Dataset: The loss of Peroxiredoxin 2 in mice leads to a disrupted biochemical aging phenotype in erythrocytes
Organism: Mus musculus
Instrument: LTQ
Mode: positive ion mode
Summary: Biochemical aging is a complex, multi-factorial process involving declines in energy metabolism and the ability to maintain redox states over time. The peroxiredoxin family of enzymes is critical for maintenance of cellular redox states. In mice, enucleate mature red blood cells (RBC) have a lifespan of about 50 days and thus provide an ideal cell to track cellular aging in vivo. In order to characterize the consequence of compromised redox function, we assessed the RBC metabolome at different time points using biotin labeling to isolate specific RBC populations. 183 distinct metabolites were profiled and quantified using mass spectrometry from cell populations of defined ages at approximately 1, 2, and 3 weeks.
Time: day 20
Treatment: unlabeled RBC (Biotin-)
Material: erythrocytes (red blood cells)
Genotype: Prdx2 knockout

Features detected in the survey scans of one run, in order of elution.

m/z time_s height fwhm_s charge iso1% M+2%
657.9 317 1.7e4 3 - - -
625.1 317 1.6e4 3 - - -
619.4 317 1.5e4 3 - - -
656.6 317 1.3e4 2 - - -
829.6 318 8.5e4 4 1 71 -
713.4 318 7.0e4 2 1 56 -
851.6 318 5.6e4 5 - - -
803.4 318 5.0e4 2 - - -
802.3 318 5.0e4 1 - - -
827.1 318 4.7e4 5 - - -
712.7 318 4.4e4 4 - - -
717.5 318 4.0e4 2 - - -
578.6 318 3.6e4 3 - - -
749.3 318 3.6e4 5 - - -
795.9 318 3.5e4 3 - - -
573.3 318 3.4e4 4 - - -
645.7 318 2.6e4 4 - - -
520.0 318 2.5e4 4 - - -
779.3 318 2.3e4 2 - - -
640.3 318 2.3e4 5 - - -
430.2 318 2.1e4 7 - - -
743.7 318 2.0e4 5 - - -
602.0 318 2.0e4 3 - - -
722.8 318 7.3e4 3 - - -
723.9 318 6.4e4 1 - - -
813.3 318 6.2e4 7 - - -
852.0 318 5.5e4 5 - - -
719.3 318 4.8e4 5 - - -
334.1 318 3.3e4 3 - - -
588.7 318 2.7e4 2 - - -
754.7 318 2.7e4 3 - - -
678.3 318 2.7e4 3 - - -
879.7 318 2.6e4 2 - - -
874.0 318 2.4e4 5 - - -
736.9 318 2.3e4 3 - - -
726.7 318 2.0e4 4 - - -
518.4 318 1.7e4 5 - - -
792.3 318 7.6e4 12 1 71 -
450.2 318 7.0e4 7 - - -
387.3 318 6.5e4 3 - - -
724.4 318 5.3e4 2 - - -
256.2 318 4.9e4 8 - - -
707.0 318 4.1e4 2 - - -
529.1 318 2.9e4 4 - - -
551.1 318 2.2e4 4 - - -
616.7 318 2.2e4 3 - - -
598.3 318 2.0e4 2 - - -
553.8 318 1.9e4 5 - - -
728.3 319 8.6e4 3 1 62 -
730.3 319 7.4e4 2 - - -
574.3 319 4.8e4 3 - - -
696.5 319 4.5e4 4 - - -
652.2 319 4.4e4 3 - - -
733.3 319 3.1e4 4 - - -
691.0 319 3.0e4 4 - - -
698.2 319 3.0e4 6 - - -
250.3 319 2.3e4 9 - - -
691.8 319 2.3e4 5 - - -
731.0 319 2.2e4 5 - - -
816.4 319 2.2e4 10 - - -
158.2 319 2.1e4 4 - - -
552.1 319 1.9e4 4 - - -
702.2 319 6.0e4 4 - - -
703.3 319 5.1e4 2 1 54 -
699.7 319 2.0e4 4 - - -
789.5 319 1.8e4 5 - - -
826.7 320 8.7e4 3 - - -
449.4 320 3.9e4 7 - - -
831.7 320 3.9e4 5 - - -
481.3 320 3.3e4 5 - - -
612.5 320 2.8e4 5 - - -
799.7 320 2.5e4 4 - - -
685.2 320 2.5e4 3 - - -
589.1 320 2.4e4 4 - - -
261.2 320 2.3e4 10 - - -
878.6 320 2.0e4 8 - - -
378.1 320 8.5e4 3 - - -
754.4 320 3.2e4 4 - - -
462.1 320 3.0e4 3 - - -
495.2 320 2.2e4 2 - - -
875.7 320 2.1e4 2 - - -
608.6 320 2.0e4 2 - - -
604.3 320 1.8e4 4 - - -
292.1 321 9.2e4 2 - - -
382.2 321 9.1e4 5 - - -
511.4 321 6.7e4 3 - - -
166.1 321 6.1e4 26 - - -
239.2 321 4.7e4 14 - - -
293.2 321 4.5e4 8 - - -
281.2 321 3.7e4 8 - - -
294.2 321 3.5e4 6 - - -
774.4 321 3.4e4 2 - - -
797.7 321 3.2e4 6 - - -
848.5 321 3.2e4 8 - - -
374.3 321 3.1e4 19 - - -
726.4 321 2.9e4 3 - - -
254.1 321 2.4e4 9 - - -
517.2 321 2.4e4 5 - - -
543.3 321 2.3e4 3 - - -
536.8 321 2.2e4 7 - - -
